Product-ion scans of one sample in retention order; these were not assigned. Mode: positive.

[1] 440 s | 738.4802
mz,intensity
738.4774,999
735.9993,332
735.4994,268
736.5244,239
380.6724,197
408.3002,155
736.4844,106
161.1134,103
728.4843,103
124.0835,97
520.3099,93
602.5679,90
164.1093,87
219.0519,87
348.1861,84
189.1071,81
364.1729,81
284.2626,77
474.1540,77
99.0440,71
722.4593,71
113.1307,68

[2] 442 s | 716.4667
mz,intensity
716.4658,999
713.9663,151
714.4779,142
155.0996,110
713.4879,104
415.2326,98
706.7960,92
712.4832,77
121.1064,74
189.1062,68
344.7652,68
449.3546,68
141.0711,65
355.2004,65
686.4368,65
224.1097,62
475.2962,62
558.1778,59
283.2614,56
656.2599,56
695.4652,56
546.4034,53

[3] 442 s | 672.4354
mz,intensity
672.4388,999
473.3103,122
670.4406,101
670.5004,88
117.0929,82
189.1462,82
80.9482,79
669.9789,79
491.3315,75
155.1751,72
199.1245,72
635.2211,72
216.1339,69
275.2157,69
354.2125,69
408.2474,69
505.2591,69
221.1341,66
243.0398,66
483.7818,66
559.3226,66
136.1129,63

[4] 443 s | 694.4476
mz,intensity
694.4503,999
691.4889,84
691.9659,84
692.4852,71
507.3667,69
177.1110,65
541.7733,61
623.0275,53
668.0009,51
651.2191,48
307.3143,46
373.2761,46
123.1157,44
337.1675,44
341.1548,44
436.3005,44
585.1658,44
386.7373,42
479.7247,40
560.8397,38
691.5887,38
627.2549,36

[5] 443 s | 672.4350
mz,intensity
672.4335,999
670.4576,205
133.0845,145
367.0182,98
669.9644,92
177.1090,86
421.2351,86
84.0880,83
313.2321,77
629.3343,77
649.9244,77
463.1995,71
113.1299,68
612.3125,68
254.1425,65
395.2413,65
419.2293,65
658.1907,65
176.9149,62
367.3105,59
668.4755,59
262.9137,56

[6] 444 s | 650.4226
mz,intensity
650.4227,999
647.4695,193
177.1132,173
243.1535,147
133.0846,140
647.9419,116
648.4540,92
241.1895,83
184.0750,79
485.4091,75
502.2692,68
155.1783,66
483.3829,64
294.2068,61
149.1019,59
89.0553,57
79.0541,55
127.1496,55
141.1679,55
241.0410,55
362.1494,55
635.3956,53

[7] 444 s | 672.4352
mz,intensity
672.4326,999
133.0856,102
621.7386,73
669.4472,73
265.1684,67
658.0783,64
89.0626,54
221.1397,54
373.2131,54
86.1031,52
177.1071,52
398.1871,52
186.1183,50
405.2677,46
279.2110,42
556.3594,40
669.9556,40
212.0260,39
652.3408,37
181.0725,35
383.3159,35
615.4156,35

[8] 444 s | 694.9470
mz,intensity
694.9478,999
283.2747,163
692.5016,163
693.3187,150
419.3458,141
207.2124,127
358.7908,127
508.3485,127
184.0535,123
314.1884,123
406.7603,123
657.4706,118
408.3218,104
425.2998,100
633.8571,100
551.3200,95
597.2289,95
612.9990,91
691.4286,91
692.3325,91
155.1100,82
216.9219,82

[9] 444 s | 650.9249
mz,intensity
650.9214,999
647.4571,114
648.4409,114
184.0700,87
221.1391,85
647.4026,79
199.1223,76
649.3840,76
333.7590,66
633.4392,66
89.0589,64
107.0690,64
177.1051,64
399.2168,62
232.1293,56
483.3330,56
647.9487,56
325.1472,54
332.2194,54
639.9428,54
379.0843,52
554.7523,52

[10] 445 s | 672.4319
mz,intensity
672.4366,999
669.4482,92
95.0888,65
506.3008,57
177.1048,55
265.1557,55
133.0827,53
378.8985,53
669.3505,53
225.2550,49
322.9875,49
359.2183,49
575.3013,45
203.1109,43
151.0768,41
190.1556,41
269.2742,41
362.1793,41
576.4968,41
653.6284,41
669.5652,41
119.0870,39

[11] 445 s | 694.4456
mz,intensity
694.4449,999
692.0243,152
691.9484,142
692.4429,122
690.5244,103
648.4586,96
103.0255,86
262.1406,86
281.1504,86
313.2753,86
625.0665,86
201.1284,83
95.0816,79
229.0123,79
283.1395,76
162.1341,73
685.4589,73
211.0740,69
313.2138,69
534.9468,69
662.4332,69
132.9904,66

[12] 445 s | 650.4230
mz,intensity
650.4211,999
648.4448,85
243.1557,67
639.9427,67
639.4333,62
133.0743,58
89.0583,55
589.3336,52
594.2734,48
648.9195,48
383.2703,45
577.4218,45
592.3647,45
647.4481,45
184.0784,40
297.1362,38
322.2433,38
462.1960,38
195.1192,37
227.1724,37
637.2411,35
617.9115,33
